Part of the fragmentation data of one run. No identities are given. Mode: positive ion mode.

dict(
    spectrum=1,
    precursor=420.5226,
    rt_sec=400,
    mz_array=[112.990, 131.002, 149.013, 167.024, 185.039, 203.026, 221.034, 239.046, 242.987, 277.061, 331.953, 377.020, 415.973],
    intensity_array=[10, 100, 100, 49, 9, 21, 36, 9, 9, 22, 15, 12, 9]
)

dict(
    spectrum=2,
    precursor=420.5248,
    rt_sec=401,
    mz_array=[98.976, 131.002, 149.013, 167.023, 221.032, 223.048, 277.060, 287.949, 331.954, 393.968, 415.977],
    intensity_array=[12, 73, 100, 50, 14, 6, 14, 6, 10, 11, 7]
)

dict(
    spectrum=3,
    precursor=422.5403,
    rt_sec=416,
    mz_array=[98.975, 112.991, 131.002, 134.999, 149.013, 153.006, 167.024, 221.035, 223.048, 239.043, 241.062, 277.060, 331.955, 393.970, 415.968],
    intensity_array=[10, 17, 90, 10, 100, 7, 60, 18, 13, 7, 7, 14, 9, 9, 8]
)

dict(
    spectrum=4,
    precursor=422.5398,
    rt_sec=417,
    mz_array=[98.976, 112.990, 116.986, 131.001, 132.003, 149.012, 167.022, 185.010, 189.004, 191.025, 203.020, 221.032, 223.053, 277.057, 287.952, 393.971],
    intensity_array=[14, 12, 8, 90, 11, 100, 55, 8, 9, 8, 8, 10, 9, 8, 9, 10]
)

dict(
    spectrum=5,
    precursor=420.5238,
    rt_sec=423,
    mz_array=[98.976, 116.989, 131.003, 134.997, 149.012, 167.023, 197.033, 203.025, 219.015, 221.034, 223.051, 239.046, 277.061, 393.975],
    intensity_array=[19, 9, 94, 13, 100, 51, 11, 15, 9, 14, 13, 18, 11, 18]
)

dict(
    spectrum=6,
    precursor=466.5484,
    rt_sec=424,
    mz_array=[110.975, 149.011, 167.024, 170.996, 177.004, 189.010, 219.017, 239.047, 257.049],
    intensity_array=[35, 69, 49, 100, 42, 50, 46, 56, 35]
)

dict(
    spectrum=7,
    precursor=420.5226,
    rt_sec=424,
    mz_array=[98.976, 112.993, 131.002, 149.014, 167.022, 189.010, 203.021, 221.032, 239.044, 265.059, 277.061, 290.924, 311.949, 353.960, 393.964, 415.968],
    intensity_array=[11, 10, 78, 100, 51, 9, 12, 17, 17, 10, 9, 8, 8, 8, 12, 17]
)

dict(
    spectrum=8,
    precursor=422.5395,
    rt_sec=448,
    mz_array=[98.977, 112.990, 131.003, 149.014, 167.023, 221.036, 223.050, 277.062, 331.948, 393.966],
    intensity_array=[18, 17, 87, 100, 56, 40, 15, 25, 16, 29]
)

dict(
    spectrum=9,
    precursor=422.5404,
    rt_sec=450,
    mz_array=[131.002, 132.007, 149.012, 167.024, 221.035, 223.051, 231.024, 239.051, 393.968, 415.975],
    intensity_array=[100, 11, 91, 61, 11, 18, 18, 10, 20, 12]
)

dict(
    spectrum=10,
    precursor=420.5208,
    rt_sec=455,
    mz_array=[98.975, 112.992, 131.003, 149.012, 167.022, 191.022, 223.051, 239.045, 257.049, 331.954, 393.967],
    intensity_array=[14, 14, 96, 100, 61, 20, 28, 26, 14, 17, 15]
)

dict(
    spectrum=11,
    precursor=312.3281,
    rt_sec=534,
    mz_array=[88.075, 312.327],
    intensity_array=[16, 100]
)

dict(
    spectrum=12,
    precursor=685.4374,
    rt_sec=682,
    mz_array=[135.003, 158.966, 179.030, 184.979, 346.972, 685.438],
    intensity_array=[10, 5, 8, 5, 6, 100]
)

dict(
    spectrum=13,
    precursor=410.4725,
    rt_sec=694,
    mz_array=[135.003, 184.891, 184.980, 205.070, 343.215, 410.474],
    intensity_array=[14, 5, 18, 14, 6, 100]
)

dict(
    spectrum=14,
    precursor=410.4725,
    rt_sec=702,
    mz_array=[135.004, 174.998, 184.980, 205.066, 410.474],
    intensity_array=[21, 4, 21, 5, 100]
)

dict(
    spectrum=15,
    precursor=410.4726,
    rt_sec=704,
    mz_array=[135.004, 184.981, 205.071, 410.471],
    intensity_array=[16, 15, 6, 100]
)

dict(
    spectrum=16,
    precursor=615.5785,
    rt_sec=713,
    mz_array=[132.986, 135.004, 179.030, 184.981, 226.945, 296.997, 341.015, 615.581],
    intensity_array=[5, 11, 6, 11, 4, 5, 4, 100]
)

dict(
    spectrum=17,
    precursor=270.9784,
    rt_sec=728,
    mz_array=[135.004, 148.088, 158.190, 172.089, 189.112, 205.072, 230.140],
    intensity_array=[100, 8, 4, 4, 4, 4, 19]
)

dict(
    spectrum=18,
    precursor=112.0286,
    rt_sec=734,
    mz_array=[56.968, 57.937, 59.931, 61.929, 72.938, 82.982, 84.017, 88.005, 89.003, 90.947, 92.948, 93.021, 97.009, 98.008, 99.948, 100.942, 101.946, 103.943, 104.950, 106.013, 107.012, 108.957],
    intensity_array=[22, 67, 65, 18, 33, 53, 32, 36, 17, 45, 18, 34, 100, 33, 35, 19, 43, 32, 17, 40, 18, 17]
)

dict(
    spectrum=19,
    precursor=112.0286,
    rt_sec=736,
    mz_array=[56.966, 57.937, 59.931, 72.938, 82.982, 90.948, 93.021, 97.009, 98.007, 99.948, 100.993, 102.955, 106.014, 107.015, 108.959],
    intensity_array=[46, 65, 43, 99, 35, 46, 85, 81, 39, 42, 38, 72, 100, 30, 78]
)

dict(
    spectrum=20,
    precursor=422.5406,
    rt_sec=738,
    mz_array=[86.975, 98.975, 131.002, 134.997, 149.012, 153.004, 167.024, 274.964, 331.955, 346.994, 353.954, 373.963, 377.020, 393.975, 413.977, 415.977],
    intensity_array=[5, 17, 66, 4, 100, 4, 67, 5, 5, 4, 7, 6, 6, 8, 4, 7]
)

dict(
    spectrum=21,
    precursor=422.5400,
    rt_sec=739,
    mz_array=[98.976, 112.990, 116.988, 131.002, 149.012, 150.017, 151.006, 167.023, 171.018, 245.937, 269.940, 272.957, 287.948, 289.942, 290.928, 291.937, 311.952, 331.953, 351.964, 393.974, 395.964, 415.978],
    intensity_array=[13, 10, 6, 99, 100, 4, 5, 63, 5, 8, 6, 5, 7, 10, 6, 5, 5, 9, 5, 11, 6, 6]
)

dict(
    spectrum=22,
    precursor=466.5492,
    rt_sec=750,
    mz_array=[98.976, 116.986, 131.002, 149.013, 164.989, 170.998, 189.006, 221.038, 240.973, 329.944],
    intensity_array=[48, 46, 73, 100, 40, 55, 76, 41, 39, 40]
)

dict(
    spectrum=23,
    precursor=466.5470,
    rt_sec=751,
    mz_array=[98.976, 131.000, 149.007, 183.000, 289.937, 291.935, 318.914],
    intensity_array=[66, 100, 40, 59, 68, 44, 40]
)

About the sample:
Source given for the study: food metagenome
MS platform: maXis
Extract: methanol
Time: day 33 of fermentation
Strain: apple variety Fuji
Material: supernatant from fermenting juice
Latitude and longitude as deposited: 33.07 N, 116.59 W
Method: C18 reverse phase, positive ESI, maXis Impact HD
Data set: GFOP - Food - Plate1-26;28
Keywords: Food, Global FoodOmics, GFOP, Beverage
